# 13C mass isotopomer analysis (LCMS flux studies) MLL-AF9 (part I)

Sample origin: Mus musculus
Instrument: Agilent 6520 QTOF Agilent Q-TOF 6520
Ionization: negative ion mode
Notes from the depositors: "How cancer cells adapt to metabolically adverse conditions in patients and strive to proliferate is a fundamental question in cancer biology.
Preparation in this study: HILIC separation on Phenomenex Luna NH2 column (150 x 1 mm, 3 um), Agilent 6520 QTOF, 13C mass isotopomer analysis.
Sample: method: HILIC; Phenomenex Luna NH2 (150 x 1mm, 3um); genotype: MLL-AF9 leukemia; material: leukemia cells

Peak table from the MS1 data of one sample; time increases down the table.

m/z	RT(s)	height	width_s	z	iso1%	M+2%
659.764	1013	1.2e3	10	2	86	-
160.043	1015	4.1e3	9	-	-	-
173.958	1015	1.3e3	19	-	-	-
405.154	1016	1.5e3	22	-	-	-
422.090	1018	4.7e3	12	1	40	-
261.057	1018	1.3e3	21	-	-	-
436.103	1018	1.3e3	7	-	-	-
617.237	1019	2.2e3	260	-	-	-
329.922	1019	1.5e3	14	-	-	-
328.056	1019	1.2e3	35	-	-	-
259.921	1020	4.2e3	44	-	-	-
249.032	1020	3.9e3	9	-	-	-
519.107	1020	2.3e3	9	-	-	-
623.044	1020	2.1e3	11	1	29	-
237.005	1020	1.9e3	10	-	-	-
189.040	1020	1.7e3	7	-	-	-
197.807	1021	1.8e3	32	-	-	-
452.096	1021	1.5e3	11	-	-	-
313.909	1021	1.3e3	17	-	-	-
157.013	1021	1.3e3	10	-	-	-
621.036	1022	4.0e3	9	1	24	-
443.130	1022	3.7e3	59	-	-	-
272.090	1023	1.5e3	21	-	-	-
235.180	1023	1.5e3	43	-	-	-
519.110	1024	2.6e3	55	-	-	-
317.092	1024	1.5e3	11	-	-	-
285.098	1024	1.3e3	114	-	-	-
208.933	1025	4.7e3	143	-	-	-
423.095	1026	1.4e3	4	-	-	-
347.087	1027	1.8e3	23	-	-	-
293.993	1027	1.7e3	10	-	-	-
970.474	1027	1.5e3	10	1	53	30
195.813	1027	1.4e3	8	-	-	-
583.040	1028	5.0e3	10	1	43	-
402.994	1028	2.9e3	11	-	-	-
585.047	1028	1.7e3	10	-	-	-
580.257	1028	1.3e3	76	-	-	-
444.237	1028	1.3e3	46	-	-	-
451.305	1029	4.2e3	13	1	30	-
388.131	1029	2.3e3	20	-	-	-
314.905	1029	2.1e3	48	-	-	-
616.981	1029	2.0e3	8	-	-	-
274.007	1029	1.9e3	4	-	-	-
389.120	1029	1.8e3	37	-	-	-
274.051	1030	2.7e3	81	-	-	-
272.000	1030	2.4e3	11	-	-	-
346.064	1030	1.6e3	18	-	-	-
276.049	1030	1.5e3	17	-	-	-
272.089	1030	1.5e3	8	-	-	-
329.092	1031	2.0e3	142	-	-	-
304.063	1031	1.5e3	20	-	-	-
780.024	1031	1.5e3	10	-	-	-
423.093	1031	1.5e3	62	-	-	-
620.018	1032	3.4e3	10	-	-	-
329.921	1032	1.7e3	42	-	-	-
252.926	1032	1.3e3	11	-	-	-
308.076	1033	1.9e3	37	-	-	-
521.112	1033	1.6e3	50	-	-	-
652.301	1033	1.4e3	10	1	40	-
198.954	1033	1.4e3	28	-	-	-
488.269	1033	1.4e3	29	-	-	-
312.907	1034	4.2e3	65	-	-	-
437.289	1035	3.4e3	23	-	-	-
480.299	1035	1.2e3	8	-	-	-
543.288	1035	1.2e3	32	-	-	-
501.263	1036	1.9e3	61	-	-	-
871.405	1036	1.8e3	9	1	48	-
440.870	1036	1.3e3	29	-	-	-
390.130	1036	1.3e3	16	-	-	-
249.032	1037	3.8e3	9	-	-	-
217.003	1037	1.4e3	20	-	-	-
261.055	1037	1.3e3	66	-	-	-
479.299	1038	3.9e3	13	-	-	-
331.106	1038	2.4e3	13	-	-	-
345.088	1039	4.0e3	80	-	-	-
276.931	1039	3.1e3	41	-	-	-
195.809	1039	1.8e3	82	-	-	-
531.281	1039	1.3e3	30	-	-	-
196.975	1040	5.8e3	9	-	-	-
152.986	1040	2.8e3	8	-	-	-
210.932	1040	2.6e3	32	-	-	-
85.030	1040	1.3e3	10	-	-	-
184.984	1041	4.1e3	10	-	-	-
129.019	1041	3.7e3	9	-	-	-
186.991	1041	1.7e3	10	-	-	-
195.031	1042	1.4e3	32	-	-	-
444.132	1042	1.4e3	54	-	-	-
272.090	1043	1.5e3	7	-	-	-
304.065	1043	1.4e3	7	-	-	-
313.907	1043	1.3e3	33	-	-	-
325.030	1044	3.9e3	165	-	-	-
502.252	1044	1.2e3	29	-	-	-
488.266	1044	1.2e3	17	-	-	-
636.244	1045	2.4e3	475	-	-	-
499.277	1045	1.3e3	62	-	-	-
197.806	1046	1.8e3	43	-	-	-
517.269	1046	1.6e3	70	1	40	-
160.841	1047	2.5e3	51	-	-	-
401.022	1047	1.6e3	8	-	-	-
271.157	1048	2.1e3	110	-	-	-
327.032	1048	1.7e3	21	-	-	-
330.080	1048	1.4e3	52	-	-	-
276.929	1049	2.8e3	14	-	-	-
444.234	1050	1.8e3	37	-	-	-
459.966	1050	1.3e3	9	-	-	-
372.134	1050	1.3e3	76	-	-	-
386.014	1050	1.3e3	10	-	-	-
331.103	1051	2.4e3	45	-	-	-
304.063	1051	1.4e3	51	-	-	-
475.942	1052	4.0e3	9	1	20	39
439.965	1052	2.8e3	8	-	-	-
513.896	1052	1.8e3	10	1	25	61
479.983	1052	1.3e3	7	-	-	-
317.095	1053	1.6e3	32	-	-	-
168.989	1054	3.2e3	9	-	-	-
404.013	1054	2.9e3	7	-	-	-
246.967	1054	1.3e3	6	-	-	-
249.033	1055	3.9e3	88	-	-	-
170.995	1056	2.4e3	10	-	-	-
162.838	1056	2.1e3	54	-	-	-
440.132	1057	2.4e3	9	-	-	-
959.745	1057	1.8e3	11	-	-	-
672.222	1057	1.7e3	133	1	27	-
719.056	1058	4.6e3	11	2	59	-
718.805	1058	3.2e3	10	2	141	-
958.742	1059	2.7e3	11	3	136	-
207.068	1059	2.2e3	263	-	-	-
960.078	1059	1.2e3	7	-	-	-
531.281	1061	1.3e3	21	-	-	-
327.033	1062	1.8e3	30	-	-	-
478.929	1062	1.3e3	10	-	-	-
424.976	1063	3.6e3	10	-	-	-
443.961	1063	1.9e3	9	-	-	-
498.908	1063	1.8e3	9	-	-	-
518.895	1063	1.5e3	9	1	36	-
478.922	1063	1.5e3	13	-	-	-
514.881	1064	3.9e3	10	1	38	67
480.967	1064	2.9e3	11	1	28	33
323.027	1064	2.1e3	9	-	-	-
443.956	1064	2.1e3	12	-	-	-
384.983	1064	1.3e3	9	-	-	-
476.925	1065	2.0e3	11	-	-	-
830.027	1065	1.6e3	9	-	-	-
444.964	1066	2.2e3	12	-	-	-
390.122	1067	1.8e3	9	-	-	-
217.004	1067	1.4e3	18	-	-	-
408.011	1068	4.2e3	12	1	37	-
286.910	1068	1.5e3	72	-	-	-
410.022	1068	1.3e3	13	-	-	-
272.091	1068	1.2e3	8	-	-	-
521.935	1069	5.8e3	12	1	26	56
483.978	1069	5.2e3	13	1	31	60
467.988	1069	4.6e3	10	-	-	-
830.357	1069	3.5e3	10	3	132	-
541.931	1069	3.2e3	10	1	35	29
966.925	1069	2.2e3	8	1	46	56
465.283	1069	2.1e3	20	-	-	-
561.953	1069	2.0e3	11	1	30	-
928.963	1069	1.9e3	6	1	38	48
857.067	1069	1.5e3	7	-	-	-
950.947	1069	1.3e3	7	1	41	54
450.008	1069	1.2e3	12	-	-	-
853.051	1070	5.0e3	8	1	57	46
158.924	1070	4.8e3	13	-	-	-
891.008	1070	3.1e3	8	1	48	45
347.070	1070	2.5e3	4	-	-	-
595.866	1070	2.0e3	13	-	-	-
348.066	1070	1.7e3	8	-	-	-
599.898	1070	1.6e3	12	-	-	-
328.047	1070	1.4e3	14	-	-	-
134.046	1071	2.3e3	9	-	-	-
597.867	1071	1.9e3	12	1	24	-
615.847	1071	1.7e3	11	-	-	-
687.773	1071	1.6e3	10	1	29	54
611.842	1072	3.2e3	12	1	35	101
384.000	1072	1.7e3	9	-	-	-
317.097	1074	1.3e3	13	-	-	-
501.264	1075	1.9e3	33	-	-	-
488.267	1075	1.5e3	21	-	-	-
505.271	1075	1.3e3	50	-	-	-
458.221	1075	1.2e3	74	-	-	-
529.288	1076	2.5e3	125	1	37	44
471.256	1076	1.4e3	55	-	-	-
388.130	1077	2.3e3	213	-	-	-
533.176	1077	1.5e3	9	-	-	-
399.047	1077	1.3e3	6	-	-	-
331.104	1078	2.7e3	60	-	-	-
207.066	1078	2.0e3	6	-	-	-
288.067	1078	1.5e3	111	-	-	-
472.248	1079	2.2e3	226	1	44	-
283.263	1079	2.1e3	119	-	-	-
470.255	1080	4.1e3	255	-	-	-
389.123	1080	1.8e3	41	-	-	-
380.905	1081	2.2e3	42	-	-	-
431.175	1082	1.2e3	74	-	-	-
316.064	1083	1.2e3	17	-	-	-
171.137	1083	1.2e3	74	-	-	-
198.951	1084	1.3e3	39	-	-	-
499.281	1085	1.3e3	21	-	-	-
443.130	1087	2.2e3	36	-	-	-
